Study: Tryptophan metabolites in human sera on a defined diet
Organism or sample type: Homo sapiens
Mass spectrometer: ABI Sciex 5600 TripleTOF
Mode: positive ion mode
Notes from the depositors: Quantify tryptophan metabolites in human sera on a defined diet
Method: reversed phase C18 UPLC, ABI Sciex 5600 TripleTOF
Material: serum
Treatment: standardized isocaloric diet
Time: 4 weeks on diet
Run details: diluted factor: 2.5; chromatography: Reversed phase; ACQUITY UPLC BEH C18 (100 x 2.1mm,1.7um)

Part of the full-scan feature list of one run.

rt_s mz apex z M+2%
9 223.089 1.9e2 - -
9 158.168 1.4e2 - -
9 195.969 1.3e2 - -
9 187.979 1.3e2 - -
9 217.026 6.2e1 - -
9 168.119 5.4e1 - -
9 88.082 4.6e1 - -
14 186.134 3.8e1 - -
19 383.342 2.3e2 - -
19 112.087 2.1e2 - -
19 215.151 1.7e2 - -
19 165.075 1.7e2 - -
19 257.208 1.4e2 - -
19 195.138 1.3e2 - -
19 196.935 1.3e2 - -
19 109.077 1.2e2 - -
19 142.100 8.6e1 - -
19 218.889 7.6e1 - -
19 184.118 5.7e1 - -
19 122.092 5.6e1 - -
19 108.969 5.3e1 - -
19 116.119 5.0e1 - -
19 150.090 4.7e1 - -
19 226.291 3.8e1 - -
23 223.929 8.9e1 - -
23 151.090 7.7e1 - -
23 207.972 6.8e1 - -
23 154.981 5.5e1 - -
23 218.126 4.9e1 - -
23 100.120 4.7e1 - -
23 178.140 4.3e1 - -
23 81.942 3.5e1 - -
25 119.099 7.5e1 - -
25 172.012 7.1e1 - -
28 202.129 1.3e2 - -
28 140.976 8.8e1 - -
28 144.971 8.2e1 - -
28 327.116 7.7e1 - -
28 153.107 7.7e1 - -
28 247.920 7.1e1 - -
28 117.065 6.1e1 - -
28 80.030 5.6e1 - -
28 141.997 5.4e1 - -
28 102.963 5.2e1 - -
28 132.115 4.6e1 - -
28 103.049 3.4e1 - -
30 182.980 5.7e1 - -
30 83.055 4.1e1 - -
30 79.003 4.1e1 - -
35 351.346 1.0e2 - -
35 253.208 9.2e1 - -
35 217.883 8.3e1 - -
35 355.112 8.0e1 - -
35 138.069 6.2e1 - -
35 234.889 6.0e1 - -
35 83.066 4.4e1 - -
35 123.128 4.1e1 - -
37 161.029 5.8e2 - -
37 170.101 1.1e2 - -
37 182.102 9.2e1 - -
39 111.019 7.2e2 - -
39 67.026 5.8e2 - -
39 84.966 5.0e2 - -
39 62.027 2.8e2 - -
42 153.071 9.9e1 - -
44 147.126 8.5e2 1 -
44 84.087 4.2e2 - -
44 340.972 3.9e2 - -
44 170.110 3.8e2 - -
44 169.111 3.5e2 - -
44 274.973 2.4e2 - -
44 161.144 1.4e2 - -
46 335.164 6.0e2 - -
46 413.315 5.7e2 - -
46 424.946 3.0e2 - -
46 449.066 2.3e2 - -
46 421.319 1.5e2 - -
46 381.068 1.3e2 - -
46 239.114 1.2e2 - -
46 299.237 1.2e2 - -
46 309.202 1.1e2 - -
46 331.188 1.0e2 - -
46 377.136 6.4e1 - -
48 492.944 1.9e2 - -
48 224.115 6.5e1 - -
51 429.602 3.3e2 - -
51 287.104 2.4e2 - -
51 268.057 1.4e2 - -
51 479.058 1.3e2 - -
51 365.979 1.2e2 - -
51 312.947 7.9e1 - -
51 220.958 7.6e1 - -
51 171.113 6.5e1 - -
51 260.927 6.5e1 - -
51 165.079 6.3e1 - -
51 211.162 4.7e1 - -
53 343.065 2.3e2 - -
53 326.927 8.9e1 - -
53 301.108 6.9e1 - -
53 179.081 5.6e1 - -
55 197.121 8.6e2 - -
55 313.071 5.7e2 - -
55 491.091 5.3e2 - -
55 192.098 4.6e2 - -
55 179.108 3.3e2 - -
55 336.167 2.6e2 - -
55 157.096 2.2e2 - -
55 207.073 1.8e2 - -
58 125.033 4.1e2 - -
58 298.087 4.1e2 - -
58 138.066 3.1e2 - -
58 205.174 7.6e1 - -
60 365.149 8.7e2 - -
60 241.057 8.5e2 - -
60 148.075 4.9e2 - -
60 160.113 2.6e2 - -
60 249.211 5.8e1 - -
62 223.117 8.2e2 - -
62 97.036 6.7e2 - -
62 145.064 5.6e2 - -
62 219.071 5.6e2 - -
62 85.035 5.0e2 - -
62 127.050 4.5e2 - -
62 204.108 3.9e2 - -
62 117.729 2.9e2 - -
65 187.078 6.3e2 - -
65 120.076 3.6e2 - -
65 99.051 1.7e2 - -
65 109.039 1.6e2 - -
65 197.983 1.5e2 - -
65 81.039 9.7e1 - -
67 241.182 7.6e2 1 -
67 68.016 6.2e2 - -
67 148.112 5.7e2 - -
67 96.969 5.1e2 - -
67 158.133 3.8e2 - -
67 155.060 3.5e2 - -
67 130.978 3.3e2 - -
67 112.966 2.4e2 - -
67 89.946 1.6e2 - -
67 117.945 1.5e2 - -
69 84.087 7.8e2 - -
69 102.063 4.5e2 - -
69 56.053 3.8e2 - -
69 216.147 2.6e2 - -
69 211.091 8.9e1 - -
71 62.994 7.6e2 - -
71 78.784 6.3e2 - -
71 65.997 4.4e2 - -
74 186.077 6.4e2 - -
74 274.122 5.4e2 - -
74 159.042 5.3e2 - -
74 142.100 4.3e2 - -
74 128.080 2.9e2 - -
74 153.143 2.9e2 - -
74 145.944 2.4e2 - -
74 279.129 2.3e2 - -
74 194.140 2.3e2 - -
74 102.101 1.7e2 - -
74 155.120 1.5e2 - -
74 369.357 1.4e2 - -
74 171.099 1.2e2 - -
76 113.044 4.6e2 - -
76 243.110 2.9e2 - -
76 153.056 2.2e2 - -
76 186.131 1.6e2 - -
76 171.094 8.4e1 - -
78 203.161 8.3e1 - -
81 114.073 1.6e2 - -
81 200.094 1.3e2 - -
81 131.703 1.3e2 - -
81 151.128 1.1e2 - -
81 204.143 6.7e1 - -
81 150.040 4.8e1 - -
81 131.046 4.5e1 - -
83 215.040 3.9e2 - -
83 69.074 2.1e2 - -
83 139.015 2.0e2 - -
83 129.029 1.7e2 - -
83 175.010 1.7e2 - -
83 237.023 7.5e1 - -
85 256.159 8.1e2 - -
85 84.051 7.1e2 - -
85 307.079 6.6e2 - -
85 225.281 6.1e2 - -
85 371.145 4.8e2 1 -
85 253.146 4.7e2 - -
85 352.351 3.9e2 - -
85 384.350 3.8e2 - -
85 154.099 3.7e2 - -
85 369.396 2.6e2 - -
85 187.080 2.6e2 - -
85 353.361 2.2e2 - -
85 144.078 2.1e2 - -
85 153.074 2.1e2 - -
85 256.995 1.8e2 - -
85 381.327 1.6e2 - -
85 115.060 1.6e2 - -
85 225.144 1.5e2 - -
85 95.056 1.5e2 - -
85 235.126 1.3e2 - -
85 153.105 1.2e2 - -
85 101.068 1.1e2 - -
85 120.091 1.1e2 - -
85 109.073 1.1e2 - -
85 192.180 1.1e2 - -
85 158.168 1.1e2 - -
85 242.284 9.8e1 - -
85 221.178 9.3e1 - -
85 129.066 8.3e1 - -
85 174.967 8.3e1 - -
85 216.076 7.7e1 - -
85 140.084 7.5e1 - -
85 239.263 7.3e1 - -
85 75.049 6.1e1 - -
85 131.131 6.0e1 - -
85 176.964 5.6e1 - -
85 79.059 5.1e1 - -
85 115.085 4.5e1 - -
85 99.126 4.2e1 - -
85 224.091 3.9e1 - -
88 258.994 1.4e2 - -
88 85.836 1.0e2 - -
90 137.145 3.3e1 - -
90 209.138 3.1e1 - -
90 111.089 2.8e1 - -
94 152.071 7.4e2 - -
94 284.131 4.7e2 - -
94 306.117 2.6e2 - -
94 180.121 2.2e2 - -
94 181.072 1.7e2 - -
94 327.119 1.6e2 - -
94 351.346 1.2e2 - -
94 135.056 1.1e2 - -
94 141.177 1.1e2 - -
94 209.113 8.1e1 - -
94 392.335 6.9e1 - -
94 268.134 6.4e1 - -
94 176.108 5.2e1 - -
94 188.112 4.2e1 - -
94 83.091 3.2e1 - -
97 139.015 2.2e2 - -
97 111.017 1.9e2 - -
99 290.193 2.9e2 - -
99 201.977 1.9e2 - -
99 316.174 1.8e2 - -
99 367.343 1.2e2 - -
99 291.984 9.6e1 - -
99 185.210 6.1e1 - -
99 239.121 5.0e1 - -
99 123.129 4.9e1 - -
101 258.161 8.0e1 - -
101 69.038 4.9e1 - -
104 269.119 7.7e2 - -
104 87.051 6.0e2 - -
104 218.011 4.7e2 - -
104 215.040 4.6e2 - -
104 260.028 3.6e2 - -
104 221.115 3.6e2 - -
104 149.038 3.3e2 - -
104 298.025 2.9e2 - -
104 158.096 2.2e2 - -
104 223.089 2.0e2 - -
104 111.055 1.9e2 - -
104 161.976 1.7e2 - -
104 115.062 1.5e2 - -
104 130.086 1.4e2 - -
104 179.126 1.4e2 - -
104 282.311 1.3e2 - -
104 85.035 1.3e2 - -
104 273.199 1.2e2 - -
104 103.047 1.2e2 - -
104 172.113 1.1e2 - -
104 189.029 1.1e2 - -
104 143.095 1.0e2 - -
104 221.139 1.0e2 - -
104 107.094 8.9e1 - -
104 136.052 8.7e1 - -
104 156.081 8.6e1 - -
104 146.951 8.3e1 - -
104 79.061 7.6e1 - -
104 97.109 7.3e1 - -
104 190.125 7.1e1 - -
104 231.203 7.0e1 - -
104 211.167 6.6e1 - -
104 83.055 6.3e1 - -
104 149.074 5.6e1 - -
104 239.097 5.3e1 - -
104 199.190 4.8e1 - -
106 127.050 4.3e2 - -
106 351.138 4.0e2 - -
106 247.077 3.4e2 - -
106 465.504 3.1e2 - -
106 203.995 3.0e2 - -
106 219.198 3.0e2 - -
106 175.994 2.3e2 - -
106 159.128 9.3e1 - -
106 157.112 5.2e1 - -
106 194.102 5.1e1 - -
106 349.329 4.7e1 - -
106 97.072 4.3e1 - -
106 370.404 4.0e1 - -
106 221.211 3.0e1 - -
108 241.279 6.1e2 - -
108 235.193 3.4e2 - -
108 351.342 3.1e2 - -
108 125.070 3.0e2 - -
108 271.292 2.9e2 - -
108 313.180 2.9e2 - -
108 110.070 2.8e2 - -
108 163.127 2.7e2 - -
108 341.137 2.5e2 - -
108 148.054 2.4e2 - -
108 127.160 1.8e2 - -
108 139.124 1.7e2 - -
108 213.145 1.7e2 - -
108 175.058 1.6e2 - -
108 130.098 1.5e2 - -
108 143.016 1.3e2 - -
108 155.122 1.2e2 - -
108 109.075 1.2e2 - -
108 163.057 1.1e2 - -
108 167.094 8.7e1 - -
108 162.129 8.5e1 - -
108 131.097 8.5e1 - -
108 188.110 8.1e1 - -
108 119.097 8.1e1 - -
108 135.129 7.8e1 - -
108 160.076 7.5e1 - -
108 115.049 6.4e1 - -
108 93.077 5.7e1 - -
108 143.120 5.3e1 - -
108 147.094 3.6e1 - -
111 59.052 2.4e2 - -
111 154.064 1.2e2 - -
111 74.065 9.2e1 - -
111 90.062 8.4e1 - -
111 97.036 5.4e1 - -
113 129.081 8.1e2 - -
113 148.947 5.2e2 1 33
113 371.147 5.0e2 - -
113 391.330 4.1e2 - -
113 131.942 4.1e2 - -
113 140.106 4.0e2 - -
113 192.052 3.9e2 - -
113 133.942 3.7e2 - -
113 355.111 3.3e2 - -
113 146.041 2.8e2 - -
113 373.141 2.7e2 - -
113 279.124 2.6e2 - -
113 149.106 2.6e2 - -
113 358.242 2.4e2 - -
113 372.145 2.4e2 - -
113 220.205 2.2e2 - -
113 205.109 2.2e2 - -
113 147.059 2.0e2 - -
113 281.083 1.8e2 - -
113 211.129 1.8e2 - -
113 169.212 1.8e2 - -
113 100.084 1.7e2 - -
113 155.194 1.6e2 - -
113 193.143 1.5e2 - -
113 107.915 1.5e2 - -
113 234.118 1.5e2 - -
113 167.050 1.5e2 - -
113 219.128 1.4e2 - -
113 185.111 1.4e2 - -
113 385.354 1.4e2 - -
113 253.206 1.4e2 - -
113 99.126 1.3e2 - -
113 200.095 1.3e2 - -
113 113.142 1.3e2 - -
113 277.251 1.2e2 - -
113 270.310 1.2e2 - -
113 168.080 1.1e2 - -
113 142.099 1.1e2 - -
113 138.069 1.1e2 - -
113 199.127 1.0e2 - -
113 172.149 9.8e1 - -
113 108.054 9.4e1 - -
113 160.112 9.4e1 - -
113 121.038 8.9e1 - -
113 114.065 8.6e1 - -
113 151.126 8.3e1 - -
113 183.090 7.9e1 - -
113 90.910 7.7e1 - -
113 159.060 7.3e1 - -
113 121.112 6.8e1 - -
113 105.043 6.3e1 - -
113 186.134 6.2e1 - -
113 139.052 6.1e1 - -
113 137.145 6.1e1 - -
113 281.956 6.0e1 - -
113 121.076 5.3e1 - -
113 81.039 5.2e1 - -
113 183.136 5.2e1 - -
113 145.113 5.1e1 - -
113 370.365 5.0e1 - -
113 105.078 4.3e1 - -
113 99.089 4.3e1 - -
